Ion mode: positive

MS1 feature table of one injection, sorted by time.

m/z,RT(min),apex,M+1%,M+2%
597.210,3.22,1.2e1,-,-
201.015,3.23,1.6e1,-,-
155.008,3.24,2.9e1,-,-
182.086,3.24,2.3e1,-,-
115.967,3.24,1.0e1,-,-
267.139,3.25,3.2e1,-,-
182.984,3.26,2.0e1,-,-
130.970,3.26,4.4e1,-,-
178.056,3.27,2.0e1,-,-
727.217,3.28,2.6e1,-,-
112.021,3.28,1.8e1,-,-
115.969,3.28,1.6e1,-,-
201.011,3.29,2.3e1,-,-
113.968,3.31,6.3e1,-,-
277.125,3.31,2.8e1,-,-
513.070,3.32,5.1e1,-,-
383.092,3.32,3.4e1,-,-
169.051,3.32,2.1e1,-,-
169.985,3.32,1.1e1,-,-
419.129,3.32,5.8e1,-,-
305.160,3.33,4.8e1,-,-
757.213,3.34,4.1e1,-,-
811.400,3.34,1.9e1,-,-
412.012,3.34,1.4e1,-,-
441.015,3.35,3.6e1,28,-
389.220,3.35,3.4e1,-,-
630.332,3.35,2.3e1,-,-
811.117,3.35,2.1e1,-,-
263.146,3.36,2.9e1,-,-
1376.363,3.36,2.1e1,-,-
573.265,3.36,1.1e1,-,-
482.029,3.37,5.0e1,-,-
190.057,3.37,4.2e1,-,-
651.050,3.37,4.2e1,-,-
440.009,3.37,3.6e1,-,-
404.125,3.37,3.2e1,-,-
481.039,3.37,3.0e1,-,-
650.039,3.37,2.6e1,-,-
321.128,3.37,2.2e1,-,-
563.136,3.37,1.6e1,-,-
289.989,3.37,1.6e1,-,-
825.109,3.37,1.5e1,-,-
515.139,3.37,1.4e1,-,-
711.126,3.38,1.0e1,-,-
625.190,3.39,3.0e1,-,-
600.169,3.39,1.5e1,-,-
128.954,3.40,3.1e1,-,-
112.015,3.40,1.1e1,-,-
389.244,3.41,5.4e1,-,-
339.107,3.43,3.2e1,-,-
111.020,3.43,2.9e1,-,-
138.056,3.43,2.4e1,-,-
145.052,3.43,1.3e1,-,-
481.073,3.43,1.0e1,-,-
111.988,3.44,1.3e1,-,-
102.095,3.45,2.7e1,-,-
307.180,3.47,5.2e1,-,-
128.956,3.47,4.3e1,-,-
265.161,3.48,2.1e1,-,-
112.021,3.48,1.2e1,-,-
583.170,3.49,3.7e1,-,-
305.988,3.49,1.5e1,-,-
344.190,3.50,2.1e1,-,-
613.154,3.50,1.1e1,-,-
565.174,3.51,1.6e1,-,-
436.172,3.52,1.2e1,-,-
289.982,3.52,1.2e1,-,-
304.142,3.53,3.2e1,-,-
482.031,3.54,2.2e1,-,-
300.194,3.54,1.3e1,-,-
369.088,3.54,5.8e1,-,-
409.080,3.54,5.1e1,-,-
305.994,3.54,3.4e1,-,-
145.035,3.54,2.4e1,-,-
795.174,3.54,1.9e1,-,-
790.218,3.54,1.4e1,-,-
1212.209,3.54,1.3e1,-,-
632.033,3.54,1.0e1,-,-
117.093,3.55,4.5e1,-,-
363.110,3.55,2.7e1,-,-
829.114,3.55,1.9e1,-,-
351.094,3.55,1.3e1,-,-
425.054,3.56,5.9e1,-,-
481.044,3.56,3.5e1,-,-
113.969,3.58,5.4e1,-,-
597.150,3.58,5.0e1,-,-
727.206,3.58,1.9e1,-,-
115.967,3.59,1.4e1,-,-
629.141,3.59,1.1e1,-,-
634.060,3.59,4.0e1,-,-
635.066,3.59,2.8e1,-,-
344.231,3.60,5.9e1,-,-
680.070,3.60,3.4e1,-,-
583.357,3.60,3.3e1,-,-
338.553,3.60,3.0e1,-,-
619.116,3.60,2.9e1,-,-
427.161,3.61,5.3e1,-,-
130.163,3.63,1.6e1,-,-
111.981,3.63,1.5e1,-,-
436.176,3.64,2.1e1,-,-
